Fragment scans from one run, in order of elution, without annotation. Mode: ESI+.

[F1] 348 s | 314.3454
314.3425:100 312.3262:13 149.0583:2 168.9240:2 212.8818:2 218.0999:2 229.9871:2 311.2456:2 211.2373:2

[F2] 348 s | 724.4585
227.2005:100 721.9418:60 722.4451:49 722.9445:24 228.2018:13 721.4116:13 713.9280:9 133.0862:8 713.4352:7 287.1497:6

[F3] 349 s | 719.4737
719.4697:100 227.2010:96 713.4346:14 713.9311:13 711.4529:12 710.9534:11 228.2042:10 481.2568:9 133.0863:8 711.9515:6 177.1109:6 229.2068:5 375.2103:4 714.4283:4

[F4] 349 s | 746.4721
227.2007:100 744.4576:71 743.9560:69 744.9587:30 743.4240:20 228.2048:19 735.9443:7 742.9815:6 735.4454:6 133.0859:5 109.0652:4 742.4803:4

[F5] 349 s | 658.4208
227.2006:100 655.9012:30 656.4049:28 228.2054:22 656.9145:13 133.0877:12 647.3896:12 647.8994:8 655.3715:7 177.1160:5

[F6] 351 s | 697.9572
227.2004:100 691.9233:17 691.4153:17 688.9406:12 133.0853:10 697.9579:10 689.4365:9 228.2059:8 689.9387:8 692.4225:7 331.1862:7 663.4303:6 183.1758:5 287.1492:5 155.0700:4 680.4232:4

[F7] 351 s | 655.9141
227.2006:100 653.4241:44 228.2052:32 653.9346:31 645.4109:14 644.9029:13 647.8885:11 647.3878:8 133.0861:8 646.4088:6 229.2050:6 645.9097:6 639.3290:5 615.4715:4 445.2280:4

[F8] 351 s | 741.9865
227.2003:100 741.9808:54 228.2050:14 133.0855:9 663.4302:6 243.1187:5 732.9646:5 733.4661:5 735.4472:5 109.1021:4

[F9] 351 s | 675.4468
227.2006:100 675.4423:70 666.9279:14 228.2059:13 133.0838:13 669.4063:11 177.1120:10 370.3699:8 669.9098:8 667.4251:7 668.4205:7 243.1260:7 619.4196:7 221.1358:6 531.3542:6 663.4199:6 241.1058:5 459.6736:5 636.3464:5 643.9572:5 534.4321:5 632.8956:5 664.5880:5 667.0761:5 393.2095:5 672.3498:5 331.1648:5 569.3311:5

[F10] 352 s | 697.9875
227.2000:100 688.9441:23 691.4199:17 133.0860:15 689.9409:14 229.2068:12 689.4352:12 696.3827:9 691.9100:9 695.4141:9 575.2821:7 120.0593:6 121.1007:6 199.0932:6 445.7272:6 683.6453:6 692.4232:6 695.6484:6 646.6033:6 674.3668:6 691.2924:6 111.0397:6 261.1426:6 333.1850:6 511.2667:6 647.4833:6 665.9057:6 633.8611:6

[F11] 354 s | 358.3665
358.3673:100 120.1012:19 356.3509:16 163.0751:5 338.3452:5 102.0913:4 120.0656:4 312.2457:3 320.8730:3 288.9113:3 113.9733:3 293.9480:3 339.3367:3 194.9322:3 273.0464:3 288.8167:3 295.8668:3 352.8696:3 314.3423:3

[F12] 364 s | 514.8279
227.2002:100 514.8202:67 512.8441:39 512.3448:37 503.8286:25 504.3307:18 506.3105:17 228.2018:11 506.8148:10 504.8328:10 505.3182:8 133.0875:6 473.1030:5 437.2366:5 365.1348:5 473.2760:5 429.9153:5 241.1395:4 337.6946:4 419.2146:4

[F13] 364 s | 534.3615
227.2017:100 228.2035:28 528.3171:26 526.3441:19 525.8390:15 129.0564:14 133.0862:12 331.1768:12 526.8395:11 95.0888:10 532.6497:10 513.2596:9 529.3091:9 241.1271:9 492.2598:9 395.2103:8 459.1574:8 487.3231:8 531.8333:8 131.0663:8 293.6927:8 346.8161:8 366.2260:8 528.8271:8 529.8269:8 156.0722:7 405.1331:7 434.7767:7

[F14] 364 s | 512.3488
227.2003:100 512.3416:37 503.8292:35 228.2021:26 504.3354:19 506.3046:18 504.8336:13 506.8036:13 133.0870:9 507.8218:8 510.3924:8 509.8646:7 238.0958:6 505.3354:6 134.0972:6 363.2567:6 464.9224:6 362.1951:6 365.2260:6 407.7183:6 429.0294:6 509.1735:6 177.1114:6 340.2093:6 494.3706:6 225.1140:5 347.1605:5 472.0700:5

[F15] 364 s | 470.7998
227.2001:100 462.2831:19 255.2309:18 462.7831:18 228.2032:13 468.3166:11 468.8146:10 460.8021:7 183.1779:7 460.3128:7 321.1227:7 463.7913:7 362.2003:6 459.8074:6 194.0784:6 256.2336:6 239.0447:6 460.9783:5 263.1475:5 219.1317:5 227.2489:5 285.1560:5 463.2743:5 111.1176:4 113.0583:4 359.2701:4 391.1970:4

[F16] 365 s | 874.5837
874.5757:100 227.2009:43 228.2003:10 857.5437:8 872.5326:6 360.2959:6 679.3516:6 871.5618:5 469.1245:5 255.2240:5 131.0709:5 776.1342:5 99.0463:5 773.1074:4 837.4278:4 860.5759:4 231.9514:4 265.1603:4 351.2511:4 575.6619:4 679.1350:4 759.9410:4 761.4215:4 845.8228:4 859.0544:4 572.1945:4 587.3840:4 604.8731:4

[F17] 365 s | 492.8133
227.2003:100 492.8062:50 228.2047:27 484.8048:17 490.3246:13 482.3162:12 481.8228:11 484.2978:10 133.0908:9 359.7339:9 490.8289:9 393.2013:8 450.7823:8 373.2410:7 471.8888:7 462.8500:7 485.2949:6 218.0794:6 422.8625:6 165.1572:6 109.0256:5 109.0962:5 173.0838:5 226.9164:5 229.2110:5 282.8777:5 409.2091:5 479.2376:5

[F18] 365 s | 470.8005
227.2018:100 255.2310:55 228.2068:27 256.2341:21 462.7866:21 463.7813:17 460.3091:16 462.2775:14 459.8089:13 468.8146:13 468.3028:12 216.0846:10 238.1051:9 462.2343:9 407.2850:9 323.2175:8 99.0414:8 229.2313:8 177.1114:7 189.0402:7 242.1409:7 461.3200:7 463.2803:7 190.0530:7 263.1640:7 359.2690:7 435.0920:7

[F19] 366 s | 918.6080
918.6014:100 789.9935:82 227.2003:80 565.9577:42 677.9719:32 431.9498:25 545.9629:24 453.9506:23 250.9094:22 655.9853:22 678.9608:18 229.9272:16 321.9307:15 675.9849:15 175.9861:14 657.9531:14 566.9615:14 901.5770:12 399.9477:12 433.9361:12 867.7998:11 99.0454:11 111.1198:11 351.2026:11 194.9547:10 227.9337:10 228.2042:10 249.9281:10

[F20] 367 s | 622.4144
227.2002:100 622.4078:78 228.2038:16 133.0867:9 614.9002:7 255.2251:6 619.9341:6 620.4256:5 109.1023:5 227.7616:4 514.3365:4 620.0662:4 616.3735:4 199.1239:4 201.1348:4

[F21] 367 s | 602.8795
227.2008:100 600.3958:51 600.8957:42 591.8834:12 592.8932:11 592.3875:10 594.3568:9 594.8541:9 595.3665:8 155.0728:6 133.0881:6 111.0432:6 122.0651:5 228.2037:5 333.1939:5 229.2071:5 569.3144:5 601.0201:5 131.0719:4 600.4592:4 419.2134:4 481.2618:4

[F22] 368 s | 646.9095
227.2009:100 644.4233:81 644.9237:70 228.2040:18 638.3998:17 644.4942:15 644.0693:15 635.9025:13 255.2353:11 624.7633:10 624.3608:10 620.4028:9 628.4131:9 149.0713:8 240.1094:8 295.1322:8 338.2099:8 564.3410:8 111.0464:8 134.0903:8 376.2080:8 523.2574:8 569.3157:8 612.3868:8 638.3623:8 643.4300:8 144.0841:7 241.1240:7

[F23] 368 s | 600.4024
227.2010:100 600.3958:97 591.8859:23 228.2025:18 592.3847:10 594.3636:10 523.2823:8 580.3170:7 594.8630:6 598.3974:6 347.1307:5 393.2156:5 133.0860:5 481.2762:4 243.1224:4

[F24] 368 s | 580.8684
227.2002:100 580.8613:91 578.3832:56 578.8828:55 228.2036:19 569.8687:11 572.8444:9 572.3447:9 570.3652:8 570.8677:7 255.2357:5 229.2089:5 133.0854:4

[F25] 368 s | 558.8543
227.2012:100 558.8479:74 556.3710:42 556.8729:39 547.8547:13 550.3351:10 228.2046:10 548.3599:8 548.8617:8 133.0843:6 551.3370:6 550.8362:5

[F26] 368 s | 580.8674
227.2014:100 580.8610:91 578.3834:49 578.8856:41 228.2050:17 569.8718:15 570.3692:12 572.3469:6 572.8479:6 133.0868:5 570.8751:5

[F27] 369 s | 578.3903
227.2004:100 578.3831:92 569.8708:15 228.2039:13 133.0856:9 570.3748:9 572.8496:6 572.3470:5 575.8834:5

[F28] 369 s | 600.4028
600.3947:100 227.2016:100 591.8809:29 598.3975:18 228.2011:18 597.9066:15 255.2264:13 592.3784:13 133.0871:13 561.3231:8 594.3505:7 205.0877:7 233.0680:7 592.9168:7 594.8687:7 95.0521:6 111.0472:6 523.2882:6 598.4529:6 220.0069:6 514.7251:6 517.2903:6 517.8421:6 537.7049:6 563.8224:6 598.3099:6 102.0677:6 387.2359:6

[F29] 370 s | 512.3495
227.2011:100 512.3431:51 503.8302:37 506.3062:21 228.2034:16 504.3314:14 506.8066:11 504.8347:5 229.2057:5

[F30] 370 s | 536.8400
227.2010:100 536.8334:47 534.3567:29 534.8605:18 228.2041:15 525.8441:14 528.3245:11 528.8200:7 526.3467:7 526.8474:4

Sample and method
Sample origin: Homo sapiens
Mass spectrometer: maXis
Study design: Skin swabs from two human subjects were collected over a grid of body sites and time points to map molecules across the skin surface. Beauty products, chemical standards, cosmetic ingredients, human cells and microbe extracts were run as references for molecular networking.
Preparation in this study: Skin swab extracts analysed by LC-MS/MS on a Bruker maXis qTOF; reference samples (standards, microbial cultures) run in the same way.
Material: skin swab
Project: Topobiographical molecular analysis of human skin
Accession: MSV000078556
